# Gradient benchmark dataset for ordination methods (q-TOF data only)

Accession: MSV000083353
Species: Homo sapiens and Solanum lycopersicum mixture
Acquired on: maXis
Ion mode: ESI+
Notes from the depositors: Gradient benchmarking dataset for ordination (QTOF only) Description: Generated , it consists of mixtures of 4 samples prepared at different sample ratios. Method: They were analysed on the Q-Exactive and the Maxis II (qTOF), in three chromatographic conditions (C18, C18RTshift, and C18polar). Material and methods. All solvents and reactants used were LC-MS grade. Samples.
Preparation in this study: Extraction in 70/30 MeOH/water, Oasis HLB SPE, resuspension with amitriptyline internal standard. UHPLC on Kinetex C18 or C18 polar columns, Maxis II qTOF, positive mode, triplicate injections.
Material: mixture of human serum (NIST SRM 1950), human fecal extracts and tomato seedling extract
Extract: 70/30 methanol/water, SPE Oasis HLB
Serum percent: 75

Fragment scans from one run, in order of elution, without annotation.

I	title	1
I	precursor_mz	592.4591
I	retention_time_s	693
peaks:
{123.0786, 7}, {125.0930, 7}, {135.1170, 8}, {165.0865, 10}, {193.0838, 7}
{197.0771, 5}, {209.0821, 5}, {211.0279, 5}, {235.1342, 5}, {295.1927, 33}
{296.1930, 9}, {313.2036, 100}, {314.2077, 12}, {331.2167, 84}, {332.2211, 18}
{333.2315, 6}, {335.1250, 6}, {336.1762, 5}, {349.2242, 8}, {590.4525, 5}
{592.4559, 5}

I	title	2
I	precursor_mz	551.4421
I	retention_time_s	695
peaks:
{140.0636, 6}, {179.0703, 5}, {225.1325, 5}, {239.1296, 10}, {257.2436, 11}
{258.2486, 6}, {267.1223, 6}, {295.1893, 26}, {299.9406, 5}, {313.2080, 71}
{314.2068, 16}, {331.2163, 86}, {347.1759, 6}, {349.2175, 6}, {491.2390, 9}
{521.2571, 10}, {549.1773, 9}, {549.2497, 100}, {549.3870, 8}

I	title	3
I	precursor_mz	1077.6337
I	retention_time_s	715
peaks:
{440.3239, 19}, {441.1811, 2}, {441.3331, 17}, {442.3321, 5}, {659.1268, 3}
{659.2870, 100}, {660.2950, 28}, {661.2879, 6}, {662.3070, 3}, {793.3576, 2}

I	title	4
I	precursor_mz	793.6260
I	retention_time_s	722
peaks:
{137.0564, 6}, {150.0893, 15}, {164.1052, 11}, {178.0951, 5}, {178.1219, 16}
{179.1282, 5}, {192.1349, 8}, {193.0880, 7}, {206.1513, 19}, {207.1560, 5}
{220.1680, 9}, {221.1763, 25}, {222.1764, 5}, {236.1624, 41}, {237.1628, 6}
{248.1585, 7}, {250.1784, 100}, {251.1784, 22}, {266.1741, 39}, {267.1686, 4}
{295.1390, 4}, {339.1784, 7}, {362.3085, 13}, {406.2969, 8}, {407.2926, 4}
{409.3226, 6}, {415.1363, 4}, {485.3524, 11}

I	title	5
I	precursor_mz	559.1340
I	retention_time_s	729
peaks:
{123.0799, 2}, {174.9806, 2}, {184.0711, 3}, {205.0788, 2}, {209.0406, 2}
{210.0367, 3}, {211.0880, 2}, {223.0618, 2}, {224.0640, 4}, {225.0429, 9}
{225.0626, 8}, {227.0420, 6}, {228.0203, 2}, {267.0010, 2}, {267.9962, 4}
{285.0069, 4}, {286.0096, 3}, {287.0133, 5}, {299.0579, 2}, {300.0613, 2}
{301.0617, 6}, {302.0429, 5}, {356.0766, 2}, {357.0679, 3}, {357.1953, 2}
{358.0715, 3}, {359.0589, 3}, {559.1307, 100}

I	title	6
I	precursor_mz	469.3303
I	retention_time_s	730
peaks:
{102.0928, 2}, {186.9944, 3}, {187.0360, 100}, {188.0376, 13}, {469.3282, 13}

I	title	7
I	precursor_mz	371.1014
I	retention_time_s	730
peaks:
{167.0543, 7}, {169.0361, 6}, {203.1068, 5}, {209.0790, 5}, {225.0421, 8}
{237.1074, 5}, {265.0177, 8}, {266.9989, 56}, {268.0027, 13}, {268.9451, 5}
{268.9772, 52}, {270.9835, 5}, {281.0498, 11}, {283.0332, 18}, {284.0307, 7}
{285.0099, 100}, {286.0094, 26}, {287.0068, 15}, {299.0612, 56}, {299.2620, 5}
{300.0623, 15}, {301.0622, 16}, {303.0153, 9}, {327.0346, 5}, {336.1883, 6}

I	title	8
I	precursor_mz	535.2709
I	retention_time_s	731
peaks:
{167.0536, 2}, {168.0575, 1}, {207.0287, 2}, {223.0635, 13}, {224.0617, 2}
{225.0430, 14}, {226.0428, 3}, {227.0253, 2}, {267.0023, 9}, {281.0514, 5}
{285.0103, 24}, {286.0083, 5}, {287.0085, 2}, {299.0618, 20}, {300.0650, 4}
{355.0687, 23}, {356.0735, 7}, {371.0963, 3}, {373.0749, 2}, {447.2270, 2}
{448.2327, 1}, {448.2621, 2}, {463.2885, 3}, {464.2726, 1}, {476.2515, 5}
{507.2775, 2}, {520.2455, 2}, {535.2709, 100}

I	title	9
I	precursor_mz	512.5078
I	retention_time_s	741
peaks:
{128.9639, 6}, {142.0273, 5}, {184.0707, 7}, {209.0833, 5}, {228.2279, 6}
{255.2337, 4}, {256.2127, 8}, {256.2643, 100}, {257.2693, 18}, {274.2694, 11}
{283.2223, 7}, {283.2628, 87}, {284.2658, 17}, {284.2965, 7}, {358.1787, 4}
{371.1137, 6}, {512.5078, 50}

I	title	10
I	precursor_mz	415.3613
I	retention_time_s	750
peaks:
{106.0760, 3}, {113.0620, 3}, {119.0828, 3}, {123.0802, 7}, {123.1211, 3}
{135.0766, 5}, {145.0959, 3}, {147.1174, 4}, {149.1350, 4}, {151.0747, 100}
{152.0771, 14}, {161.1260, 3}, {163.1124, 3}, {165.0946, 3}, {173.0980, 4}
{177.0922, 12}, {178.0957, 5}, {191.1083, 35}, {192.1086, 4}, {205.1267, 5}
{206.1270, 6}, {220.1407, 4}, {255.2092, 5}, {260.1111, 3}, {273.2253, 6}
{359.8383, 3}

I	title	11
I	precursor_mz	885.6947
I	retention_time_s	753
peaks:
{159.1156, 4}, {172.0461, 7}, {184.0691, 4}, {283.0169, 4}, {305.2809, 5}
{454.3427, 100}, {455.2904, 4}, {455.3464, 37}, {456.3376, 5}, {469.2805, 4}
{622.0272, 3}, {885.6935, 16}

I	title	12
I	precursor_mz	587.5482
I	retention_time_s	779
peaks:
{126.9945, 4}, {133.0996, 4}, {135.1169, 3}, {159.1242, 3}, {169.0479, 3}
{197.0809, 4}, {209.0790, 4}, {235.1365, 3}, {249.1152, 4}, {321.2048, 3}
{329.9566, 7}, {393.9758, 5}, {455.9978, 3}, {475.9930, 8}, {494.0009, 3}
{557.8870, 3}, {558.0140, 35}, {571.4127, 3}, {585.3591, 3}, {587.5463, 100}

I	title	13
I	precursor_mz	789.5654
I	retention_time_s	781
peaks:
{99.0460, 3}, {153.0968, 3}, {173.1566, 3}, {181.0785, 4}, {184.0719, 26}
{185.0786, 4}, {203.1083, 4}, {259.1629, 3}, {283.1176, 3}, {397.2716, 7}
{405.2683, 4}, {415.2784, 10}, {772.5745, 5}, {787.5602, 6}, {789.5632, 100}

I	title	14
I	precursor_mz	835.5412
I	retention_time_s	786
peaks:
{93.0692, 3}, {95.0857, 12}, {109.0957, 5}, {110.1050, 4}, {121.1001, 3}
{135.1173, 3}, {149.1320, 3}, {151.1502, 4}, {157.1585, 3}, {161.1301, 3}
{163.1490, 5}, {174.1155, 3}, {175.1502, 3}, {184.0745, 8}, {221.2245, 2}
{239.2382, 10}, {240.2444, 3}, {245.2257, 3}, {263.2333, 13}, {264.2479, 4}
{313.2713, 10}, {337.2676, 4}, {356.1138, 3}, {363.2408, 3}, {575.4336, 6}
{575.5015, 100}, {576.5034, 38}, {577.5049, 16}

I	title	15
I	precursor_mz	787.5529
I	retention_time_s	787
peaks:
{184.0728, 69}, {185.0785, 8}, {186.0804, 4}, {222.1173, 3}, {279.1251, 3}
{306.2838, 3}, {395.2499, 6}, {399.1470, 3}, {784.5773, 4}, {787.5466, 100}

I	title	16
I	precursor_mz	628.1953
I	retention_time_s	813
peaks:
{149.0413, 6}, {167.0556, 11}, {223.0629, 93}, {224.0688, 11}, {225.0443, 40}
{226.0419, 8}, {227.0408, 7}, {266.9970, 18}, {281.0536, 12}, {282.0472, 6}
{285.0095, 69}, {286.0080, 14}, {287.0045, 7}, {299.0616, 49}, {300.0669, 14}
{301.0573, 9}, {341.0182, 11}, {355.0703, 100}, {356.0675, 41}, {357.0692, 16}
{359.0254, 31}, {360.0271, 18}, {361.0197, 8}, {371.1011, 26}, {372.1067, 6}
{373.0974, 8}, {429.0847, 14}, {543.0192, 7}

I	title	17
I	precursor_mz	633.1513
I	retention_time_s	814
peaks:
{167.0548, 2}, {169.0545, 1}, {223.0639, 4}, {224.0650, 3}, {225.0539, 4}
{226.0542, 1}, {227.0389, 3}, {266.9992, 1}, {269.0001, 2}, {283.0490, 1}
{285.0060, 4}, {286.0071, 3}, {287.0082, 3}, {288.0053, 2}, {299.0602, 5}
{300.0670, 2}, {301.0593, 4}, {302.0604, 2}, {355.0693, 3}, {356.0761, 3}
{357.0689, 9}, {358.0652, 4}, {359.0261, 2}, {361.0256, 3}, {362.0288, 1}
{372.1024, 1}, {373.1020, 1}, {633.1493, 100}

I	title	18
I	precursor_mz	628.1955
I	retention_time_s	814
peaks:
{149.0445, 6}, {167.0547, 9}, {207.0302, 7}, {223.0632, 56}, {224.0652, 10}
{225.0430, 39}, {226.0441, 6}, {227.0353, 5}, {267.0006, 16}, {267.9995, 4}
{281.0495, 11}, {285.0093, 50}, {286.0091, 12}, {287.0075, 6}, {297.0835, 5}
{299.0609, 57}, {300.0583, 12}, {301.0614, 7}, {341.0145, 8}, {355.0690, 100}
{356.0723, 27}, {357.0636, 19}, {359.0273, 28}, {360.0296, 9}, {371.0990, 14}
{373.0852, 6}, {429.0867, 8}, {430.0897, 4}

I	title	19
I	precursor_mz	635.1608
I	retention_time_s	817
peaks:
{140.9569, 4}, {168.0986, 4}, {203.1785, 5}, {226.0614, 4}, {358.0688, 4}
{633.0784, 6}, {633.1523, 100}, {633.4277, 5}, {635.1541, 64}

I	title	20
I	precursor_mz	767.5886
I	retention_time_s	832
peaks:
{135.1133, 3}, {155.0903, 2}, {161.1316, 2}, {175.1488, 3}, {181.0699, 3}
{184.0738, 12}, {189.1618, 5}, {195.0083, 5}, {195.1360, 2}, {201.1631, 3}
{207.1365, 3}, {215.1845, 4}, {221.1500, 3}, {229.1649, 3}, {233.1513, 2}
{244.2160, 2}, {261.1822, 3}, {275.2010, 4}, {301.2243, 3}, {321.2568, 3}
{337.1635, 2}, {339.2622, 4}, {340.2678, 3}, {357.2786, 100}, {358.2812, 26}
{360.8338, 2}, {375.2867, 2}, {741.9225, 2}

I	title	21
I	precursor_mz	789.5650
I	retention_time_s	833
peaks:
{115.9587, 5}, {184.0324, 6}, {184.0749, 54}, {185.0717, 6}, {384.0262, 5}
{415.2850, 12}, {477.7242, 4}, {787.5859, 7}, {789.5646, 100}

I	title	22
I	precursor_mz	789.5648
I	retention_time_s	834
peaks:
{184.0741, 12}, {185.0765, 1}, {311.1480, 1}, {339.1393, 1}, {341.2503, 1}
{357.2743, 1}, {358.2838, 2}, {397.2663, 5}, {398.2706, 1}, {415.2828, 8}
{416.2812, 2}, {431.2108, 1}, {789.5620, 100}

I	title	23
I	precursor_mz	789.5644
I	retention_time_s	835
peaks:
{184.0740, 7}, {185.0738, 1}, {197.0783, 1}, {275.2020, 1}, {277.1839, 1}
{357.2745, 1}, {358.2744, 1}, {359.2722, 1}, {397.2044, 1}, {397.2709, 4}
{398.2741, 1}, {415.2846, 5}, {416.2858, 1}, {417.2817, 1}, {789.5634, 100}

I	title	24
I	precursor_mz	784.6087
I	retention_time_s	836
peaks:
{125.0020, 4}, {184.0731, 100}, {185.0775, 4}, {189.1627, 3}, {339.2635, 5}
{340.2724, 3}, {357.2790, 50}, {358.2776, 10}, {359.2816, 3}, {749.5673, 2}
{782.5756, 3}

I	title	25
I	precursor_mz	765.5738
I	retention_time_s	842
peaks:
{99.0420, 3}, {108.0953, 2}, {161.1343, 3}, {184.0739, 4}, {186.0845, 3}
{201.1633, 5}, {203.1430, 3}, {215.1881, 4}, {221.1499, 4}, {223.0966, 3}
{235.1703, 7}, {237.1092, 3}, {247.1658, 5}, {261.1890, 8}, {275.1989, 4}
{321.2557, 5}, {322.2604, 2}, {328.2545, 3}, {337.2708, 6}, {338.2590, 5}
{339.2667, 11}, {355.2599, 17}, {356.2696, 3}, {357.2786, 100}, {358.2471, 3}
{358.2814, 12}, {373.2712, 4}, {375.2888, 3}

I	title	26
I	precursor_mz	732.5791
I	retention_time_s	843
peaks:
{109.1030, 4}, {123.0381, 4}, {123.1173, 5}, {133.0339, 6}, {177.0936, 4}
{184.0721, 100}, {185.0753, 24}, {197.0783, 5}, {201.1629, 6}, {215.1774, 12}
{229.1990, 6}, {243.1756, 6}, {257.1990, 5}, {265.8449, 4}, {298.9977, 5}
{306.2071, 5}, {321.2580, 7}, {339.2652, 17}, {362.2265, 4}, {414.3004, 61}
{415.3080, 7}, {416.3069, 9}, {714.5010, 5}

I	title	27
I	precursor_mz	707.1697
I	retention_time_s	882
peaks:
{93.0693, 4}, {109.1034, 4}, {184.0743, 19}, {185.0784, 5}, {223.0663, 8}
{225.0020, 4}, {225.0417, 8}, {225.0572, 9}, {227.0394, 6}, {284.8154, 4}
{285.0097, 6}, {287.0040, 6}, {299.0634, 6}, {307.1196, 4}, {355.0689, 9}
{356.0671, 10}, {357.0671, 17}, {358.0677, 4}, {359.0245, 4}, {360.0256, 4}
{361.0242, 7}, {362.0272, 5}, {373.1005, 4}, {431.0886, 4}, {495.2640, 4}
{551.3322, 7}, {607.3932, 6}, {707.1674, 100}

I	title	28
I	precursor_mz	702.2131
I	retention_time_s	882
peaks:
{149.0458, 8}, {167.0551, 9}, {184.0725, 46}, {223.0633, 44}, {224.0649, 10}
{225.0404, 17}, {226.0446, 7}, {266.9987, 8}, {281.0487, 16}, {282.0517, 5}
{285.0069, 26}, {286.0065, 7}, {297.0822, 9}, {298.0837, 5}, {299.0617, 37}
{300.0572, 10}, {341.0200, 6}, {342.0158, 7}, {355.0698, 100}, {356.0705, 32}
{357.0726, 19}, {359.0284, 44}, {360.0302, 12}, {361.0275, 11}, {371.0988, 16}
{372.0996, 11}, {429.0929, 21}, {430.0895, 6}

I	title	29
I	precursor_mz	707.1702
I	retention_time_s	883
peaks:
{149.0449, 1}, {167.0567, 2}, {168.0569, 1}, {184.0737, 4}, {223.0648, 6}
{224.0650, 2}, {225.0429, 5}, {226.0436, 2}, {227.0389, 1}, {285.0068, 5}
{286.0091, 1}, {287.0065, 2}, {299.0631, 6}, {300.0648, 5}, {301.0602, 5}
{355.0721, 6}, {356.0696, 6}, {357.0661, 10}, {358.0669, 5}, {359.0260, 5}
{360.0272, 4}, {361.0239, 5}, {362.0264, 3}, {373.0981, 3}, {374.0977, 2}
{431.0862, 3}, {432.0809, 1}, {707.1687, 100}

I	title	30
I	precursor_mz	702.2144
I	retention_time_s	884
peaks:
{149.0455, 8}, {167.0548, 12}, {184.0729, 7}, {223.0633, 51}, {224.0640, 6}
{225.0427, 23}, {226.0417, 6}, {267.0004, 9}, {281.0516, 11}, {285.0094, 41}
{286.0091, 8}, {287.0059, 7}, {297.0829, 9}, {299.0612, 63}, {300.0628, 18}
{301.0596, 8}, {341.0163, 11}, {355.0696, 100}, {356.0717, 33}, {357.0692, 15}
{359.0279, 49}, {360.0276, 14}, {361.0261, 9}, {371.0999, 20}, {372.1008, 9}
{373.0884, 5}, {429.0899, 14}, {430.0849, 7}
